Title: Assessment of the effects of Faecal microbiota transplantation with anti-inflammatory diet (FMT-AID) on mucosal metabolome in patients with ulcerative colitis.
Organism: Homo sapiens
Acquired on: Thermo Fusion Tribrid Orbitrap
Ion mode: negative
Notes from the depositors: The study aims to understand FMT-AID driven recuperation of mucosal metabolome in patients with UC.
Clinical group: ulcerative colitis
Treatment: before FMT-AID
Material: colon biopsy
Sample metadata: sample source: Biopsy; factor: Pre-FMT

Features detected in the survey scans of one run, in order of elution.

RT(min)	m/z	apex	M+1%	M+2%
3.95	406.9914	2.2e4	-	-
3.95	640.1350	1.8e4	-	-
3.95	400.0202	1.7e4	-	-
3.95	369.5900	1.5e4	-	-
3.95	327.0294	1.5e4	-	-
3.95	87.0450	1.4e4	-	-
3.95	489.2316	1.1e4	-	-
3.95	387.0325	1.1e4	-	-
3.95	410.0008	1.0e4	-	-
3.95	649.0679	1.0e4	-	-
3.95	150.0419	9.6e3	-	-
3.95	416.9998	9.2e3	-	-
3.98	267.1204	3.7e4	-	-
3.98	418.0595	2.4e4	-	-
3.98	740.1883	1.8e4	-	-
3.98	532.1901	1.7e4	-	-
3.98	267.0880	1.1e4	-	-
3.98	421.0979	9.9e3	-	-
3.98	317.0451	9.4e3	-	-
3.98	472.2527	8.7e3	-	-
3.98	539.0234	6.4e3	-	-
4.01	235.0824	6.0e4	-	-
4.01	91.0128	3.6e4	-	-
4.01	173.5382	3.3e4	29	-
4.01	199.0224	2.3e4	-	-
4.01	267.0240	1.9e4	-	-
4.01	163.0611	1.4e4	-	-
4.01	340.0432	8.1e3	-	-
4.01	456.5549	7.8e3	-	-
4.01	70.0296	7.6e3	-	-
4.01	165.0192	5.5e3	-	-
4.04	189.0669	2.0e4	-	-
4.04	154.9750	1.7e4	-	-
4.04	252.0628	7.9e3	-	-
4.07	227.9949	2.4e4	-	-
4.07	355.2353	1.4e4	-	-
4.07	414.0436	1.2e4	-	-
4.07	208.9343	1.0e4	-	-
4.07	403.8786	8.4e3	-	-
4.07	116.0174	8.2e3	-	-
4.07	73.0293	8.0e3	-	-
4.10	429.1265	8.8e4	-	-
4.10	207.0775	5.9e4	-	-
4.10	197.0585	3.4e4	-	-
4.10	275.0652	3.4e4	-	-
4.10	486.2208	3.0e4	-	-
4.10	190.0510	3.0e4	-	-
4.10	353.8961	2.6e4	-	-
4.10	329.1833	2.2e4	-	-
4.10	373.1004	2.1e4	-	-
4.10	384.0329	1.5e4	-	-
4.10	244.9852	1.5e4	-	-
4.10	497.1141	1.3e4	-	-
4.10	328.9039	1.1e4	-	-
4.10	142.9248	1.1e4	-	-
4.10	351.1315	1.1e4	-	-
4.10	369.8611	1.0e4	-	-
4.10	291.8652	9.9e3	-	-
4.10	667.0927	9.4e3	-	-
4.10	139.0035	8.9e3	-	-
4.10	241.8922	8.4e3	-	-
4.10	289.0680	7.6e3	-	-
4.10	419.9880	7.4e3	-	-
4.10	248.9189	7.2e3	-	-
4.10	173.1183	7.0e3	-	-
4.10	229.0120	6.7e3	-	-
4.10	283.9135	6.7e3	-	-
4.10	437.8486	6.5e3	-	-
4.10	262.9119	6.5e3	-	-
4.10	136.0331	6.4e3	-	-
4.10	465.1740	6.2e3	-	-
4.13	251.0787	4.9e4	-	-
4.13	146.9232	2.9e4	-	-
4.13	307.8907	2.6e4	-	-
4.13	112.9991	2.0e4	-	-
4.13	266.0897	1.6e4	-	-
4.13	369.1306	1.5e4	-	-
4.13	440.8891	1.3e4	-	-
4.13	325.8623	1.2e4	-	-
4.13	446.9062	1.2e4	-	-
4.13	337.0358	1.1e4	-	-
4.13	259.9337	7.4e3	-	-
4.13	336.8909	6.4e3	-	-
4.13	268.8686	6.0e3	-	-
4.16	231.0446	1.1e5	-	-
4.16	587.1261	1.0e5	19	-
4.16	257.0781	2.3e4	-	-
4.16	315.0836	1.9e4	-	-
4.16	275.9188	1.5e4	-	-
4.16	299.0321	1.5e4	-	-
4.16	295.0938	1.5e4	-	-
4.16	289.8855	1.4e4	-	-
4.16	375.8781	1.3e4	-	-
4.16	421.8836	9.4e3	-	-
4.16	410.0320	9.0e3	-	-
4.16	306.9376	8.0e3	-	-
4.16	137.0355	7.0e3	-	-
4.16	187.9418	6.9e3	-	-
4.16	113.0606	6.9e3	-	-
4.16	299.9193	6.5e3	-	-
4.16	425.9969	6.0e3	-	-
4.16	154.9961	5.7e3	-	-
4.19	91.0128	4.7e4	-	-
4.19	388.0653	3.5e4	-	-
4.19	303.0835	2.8e4	-	-
4.19	378.9186	2.6e4	-	-
4.19	185.0567	2.5e4	-	-
4.19	255.0447	2.0e4	-	-
4.19	203.9461	1.6e4	-	-
4.19	320.0733	1.4e4	-	-
4.19	303.0553	1.3e4	-	-
4.19	116.9421	8.8e3	-	-
4.19	194.9898	8.7e3	-	-
4.19	322.8869	8.2e3	-	-
4.19	200.0564	7.7e3	-	-
4.19	286.9699	7.6e3	-	-
4.19	240.9030	7.5e3	-	-
4.19	174.9606	5.8e3	-	-
4.22	571.1311	9.4e4	-	-
4.22	616.0916	2.2e4	-	-
4.22	175.0611	1.6e4	-	-
4.22	209.9269	1.5e4	-	-
4.22	188.0564	1.5e4	-	-
4.22	318.1496	9.5e3	-	-
4.22	171.9469	7.3e3	-	-
4.22	219.9516	6.5e3	-	-
4.22	254.9818	5.6e3	-	-
4.25	147.0662	4.2e4	-	-
4.25	105.0170	3.3e4	-	-
4.25	460.1076	2.4e4	-	-
4.25	205.0354	1.9e4	-	-
4.25	331.1626	1.3e4	-	-
4.25	328.0454	1.1e4	-	-
4.25	174.0020	1.0e4	-	-
4.25	191.0925	9.8e3	-	-
4.25	221.0820	8.9e3	-	-
4.25	243.0624	7.6e3	-	-
4.25	112.0515	6.7e3	-	-
4.25	150.9805	6.7e3	-	-
4.25	207.0682	6.7e3	-	-
4.25	168.9906	6.0e3	-	-
4.28	185.0431	3.4e4	-	-
4.28	433.1231	2.8e4	-	-
4.28	216.0514	1.5e4	-	-
4.28	414.1998	1.4e4	-	-
4.28	651.3113	1.4e4	-	-
4.28	251.1138	1.1e4	-	-
4.28	272.9674	9.8e3	-	-
4.28	400.1112	9.0e3	-	-
4.31	337.0445	4.2e4	-	-
4.31	146.9232	2.1e4	-	-
4.31	354.1057	2.0e4	-	-
4.31	299.0685	2.0e4	-	-
4.31	279.0988	1.7e4	-	-
4.31	299.0539	1.6e4	-	-
4.31	696.2604	1.3e4	-	-
4.31	472.9696	1.2e4	-	-
4.31	85.0293	9.4e3	-	-
4.31	490.9745	9.1e3	-	-
4.31	95.0249	8.5e3	-	-
4.34	245.1144	5.7e4	-	-
4.34	161.9356	4.5e4	-	-
4.34	91.0131	3.7e4	-	-
4.34	217.1194	2.2e4	-	-
4.34	388.1841	6.8e3	-	-
4.37	138.9874	3.6e4	-	-
4.37	127.0148	3.3e4	-	-
4.37	351.0560	3.1e4	-	-
4.37	249.0494	3.0e4	-	-
4.37	404.9823	2.5e4	-	-
4.37	376.9818	1.9e4	-	-
4.37	246.9944	1.6e4	-	-
4.37	263.9971	1.5e4	-	-
4.37	497.9921	1.3e4	-	-
4.37	184.9930	1.2e4	-	-
4.37	423.9877	1.2e4	-	-
4.37	173.0090	1.1e4	-	-
4.37	368.1693	1.1e4	-	-
4.37	316.1516	1.1e4	-	-
4.37	436.0217	1.1e4	-	-
4.37	346.1872	9.2e3	-	-
4.37	213.1245	8.7e3	-	-
4.37	298.9655	7.6e3	-	-
4.37	100.0038	7.4e3	-	-
4.40	354.9998	8.1e4	13	-
4.40	362.0172	7.2e4	13	-
4.40	300.0467	6.2e4	13	-
4.40	428.0678	6.1e4	-	-
4.40	312.0026	4.5e4	-	-
4.40	430.0046	3.6e4	-	-
4.40	300.1819	3.5e4	-	-
4.40	593.1471	3.5e4	-	-
4.40	360.0717	2.8e4	-	-
4.40	310.0022	2.8e4	-	-
4.40	422.9873	2.6e4	-	-
4.40	238.9129	2.5e4	-	-
4.40	431.0761	2.2e4	-	-
4.40	542.0609	2.1e4	-	-
4.40	368.0342	2.1e4	-	-
4.40	358.9767	1.9e4	-	-
4.40	313.9980	1.5e4	-	-
4.40	445.1201	1.5e4	-	-
4.40	318.0100	1.5e4	-	-
4.40	633.0871	1.5e4	-	-
4.40	265.0044	1.4e4	-	-
4.40	351.0053	1.3e4	-	-
4.40	402.1998	1.3e4	-	-
4.40	483.0689	1.2e4	-	-
4.40	379.9900	1.1e4	-	-
4.40	147.0450	1.1e4	-	-
4.40	496.0554	1.1e4	-	-
4.40	278.0522	1.1e4	-	-
4.40	137.9911	9.3e3	-	-
4.40	156.0301	8.9e3	-	-
4.40	220.0072	8.9e3	-	-
4.40	244.1304	8.5e3	-	-
4.40	226.9964	7.6e3	-	-
4.40	484.9574	7.5e3	-	-
4.40	161.0262	6.7e3	-	-
4.40	90.9081	6.7e3	-	-
4.40	237.9166	6.4e3	-	-
4.43	192.0336	4.7e4	-	-
4.43	445.5802	2.3e4	-	-
4.43	158.0458	1.9e4	-	-
4.43	435.1259	1.7e4	-	-
4.43	655.1138	1.4e4	-	-
4.43	426.0689	1.4e4	-	-
4.43	344.0404	1.2e4	-	-
4.43	114.0559	1.1e4	-	-
4.43	418.1946	9.3e3	-	-
4.43	173.0455	8.1e3	-	-
4.43	252.9035	7.6e3	-	-
4.43	139.0148	6.4e3	-	-
4.46	497.1020	9.3e4	18	-
4.46	639.1187	2.2e4	-	-
4.46	609.1081	2.1e4	-	-
4.46	235.0725	1.6e4	-	-
4.46	296.1003	1.4e4	-	-
4.49	405.0360	9.8e4	-	-
4.49	422.0263	5.4e4	-	-
4.49	112.0402	3.1e4	-	-
4.49	196.9856	2.4e4	-	-
4.49	395.0072	2.3e4	-	-
4.49	476.0934	1.6e4	-	-
4.49	519.0841	1.1e4	-	-
4.49	301.1519	1.1e4	-	-
4.49	561.1689	9.9e3	-	-
4.49	162.9397	6.5e3	-	-
4.52	366.1309	3.1e4	-	-
4.52	302.1183	1.8e4	-	-
4.52	258.0056	1.4e4	-	-
4.52	227.0537	1.2e4	-	-
4.52	248.0235	1.1e4	-	-
4.52	409.1368	1.1e4	-	-
4.52	208.9332	1.1e4	-	-
4.52	124.9912	9.5e3	-	-
4.55	298.0699	7.8e4	11	-
4.55	673.0797	2.8e4	-	-
4.55	186.9295	2.1e4	-	-
4.55	154.9749	1.7e4	-	-
4.55	426.0224	1.3e4	-	-
4.55	197.9024	1.2e4	-	-
4.55	219.0875	1.2e4	-	-
4.55	440.2881	1.1e4	-	-
4.55	437.8486	1.0e4	-	-
4.55	194.9898	9.3e3	-	-
4.55	274.9958	9.3e3	-	-
4.55	433.8717	8.8e3	-	-
4.57	287.0887	9.9e4	-	-
4.57	241.0831	2.7e4	-	-
4.57	304.0788	2.5e4	-	-
4.57	277.0599	2.5e4	-	-
4.57	294.0846	2.2e4	-	-
4.57	278.1148	2.2e4	-	-
4.57	222.9848	1.8e4	-	-
4.57	449.0969	1.2e4	-	-
4.57	421.8837	1.1e4	-	-
4.57	237.9078	1.1e4	-	-
4.57	752.3589	1.0e4	-	-
4.57	219.0776	1.0e4	-	-
4.57	352.1151	9.8e3	-	-
4.57	167.0349	9.1e3	-	-
4.57	127.0035	8.6e3	-	-
4.57	333.0428	8.1e3	-	-
4.57	150.0262	8.1e3	-	-
4.57	150.9801	7.6e3	-	-
4.57	95.0249	7.6e3	-	-
4.57	195.9892	7.6e3	-	-
4.60	187.1088	4.0e4	-	-
4.60	205.0718	2.9e4	-	-
4.60	626.2433	1.6e4	-	-
4.60	369.8611	1.1e4	-	-
4.60	89.0338	9.0e3	-	-
4.60	497.5692	8.6e3	-	-
4.60	135.9019	7.5e3	-	-
4.60	320.0519	7.3e3	-	-
4.63	164.0352	7.7e4	-	-
4.63	611.1370	4.1e4	27	-
4.63	809.3809	3.9e4	31	-
4.63	91.0014	3.2e4	-	-
4.63	501.2318	1.5e4	-	-
4.63	262.0392	1.5e4	-	-
4.63	326.1248	1.4e4	-	-
4.63	369.1305	1.3e4	-	-
4.63	271.0759	1.2e4	-	-
4.63	142.9289	1.0e4	-	-
4.63	199.0013	9.3e3	-	-
4.63	291.8651	8.7e3	-	-
4.63	232.9446	8.5e3	-	-
4.63	254.9818	7.2e3	-	-
4.63	390.8745	6.7e3	-	-
4.63	324.1091	6.6e3	-	-
4.66	257.9138	3.1e4	-	-
4.66	447.1923	2.1e4	-	-
4.66	159.0298	1.1e4	-	-
4.66	336.8907	9.2e3	-	-
4.66	489.2318	7.6e3	-	-
4.66	212.0012	6.1e3	-	-
4.66	447.2100	5.4e3	-	-
4.69	595.1424	8.1e4	22	-
4.69	225.0881	5.1e4	-	-
4.69	244.0286	4.7e4	-	-
4.69	375.8781	1.7e4	-	-
4.69	201.1245	1.6e4	-	-
4.69	212.9975	1.3e4	-	-
4.69	268.8686	8.3e3	-	-
4.69	165.0192	6.6e3	-	-
4.69	237.0617	6.2e3	-	-
4.69	91.0990	6.2e3	-	-
4.69	231.8714	5.8e3	-	-
4.69	279.1353	5.7e3	-	-
4.72	91.0128	4.1e4	-	-
4.72	531.3152	3.2e4	24	-
4.72	289.8856	1.7e4	-	-
4.72	154.9747	1.7e4	-	-
4.72	112.9876	1.0e4	-	-
4.72	277.8770	7.5e3	-	-
4.72	173.0088	7.2e3	-	-
4.72	186.0408	6.7e3	-	-
4.75	449.5883	1.8e4	-	-
4.75	248.9000	1.4e4	-	-
4.75	103.0035	8.9e3	-	-
4.75	474.2138	8.8e3	-	-
4.75	154.9961	6.5e3	-	-
4.78	101.9407	1.2e4	-	-
4.78	276.0185	9.8e3	-	-
4.78	452.9230	5.5e3	-	-
4.81	334.1410	2.6e4	-	-
4.81	307.8907	2.4e4	-	-
4.81	90.9948	2.4e4	-	-
4.81	300.1818	2.1e4	-	-
4.81	651.3002	1.5e4	-	-
4.81	116.9296	1.5e4	-	-
4.81	221.0932	1.4e4	-	-
4.81	238.9969	1.1e4	-	-
4.81	157.0869	1.0e4	-	-
4.81	143.9353	8.8e3	-	-
4.84	376.0666	3.2e4	-	-
4.84	368.1693	2.6e4	-	-
4.84	156.0665	1.9e4	-	-
4.84	284.9913	1.7e4	-	-
4.84	640.1028	1.7e4	-	-
4.84	170.0458	1.4e4	-	-
4.84	513.3409	1.4e4	-	-
4.84	495.0865	1.0e4	-	-
4.84	445.1044	1.0e4	-	-
4.84	283.9136	9.4e3	-	-
4.84	159.1026	8.8e3	-	-
4.84	286.9085	8.6e3	-	-
4.84	175.0611	8.4e3	-	-
4.84	248.9189	7.6e3	-	-
4.84	248.0778	7.0e3	-	-
4.84	311.9346	6.8e3	-	-
4.87	259.1301	3.5e4	-	-
4.87	536.2114	8.8e3	-	-
4.90	387.0254	4.4e4	-	-
4.90	404.0155	4.1e4	-	-
4.90	464.2504	3.7e4	-	-
4.90	245.1144	3.7e4	-	-
4.90	345.1782	2.5e4	-	-
4.90	277.1196	2.3e4	-	-
4.90	423.0020	1.6e4	-	-
4.90	506.2008	1.5e4	-	-
4.90	472.9715	1.4e4	-	-
4.90	440.2630	1.2e4	-	-
4.90	227.1038	1.1e4	-	-
4.90	318.0289	8.3e3	-	-
4.90	320.8864	8.2e3	-	-
4.93	549.0879	6.4e4	-	-
4.93	564.2063	6.0e4	-	-
4.93	286.0910	5.1e4	-	-
4.93	146.9232	3.2e4	-	-
4.93	449.1792	2.7e4	-	-
4.93	708.3217	2.1e4	-	-
4.93	207.0875	1.5e4	-	-
4.93	481.2405	1.4e4	-	-
4.93	153.0192	1.3e4	-	-
4.93	136.0403	1.1e4	-	-
4.93	364.1517	8.3e3	-	-
4.93	201.1132	6.9e3	-	-
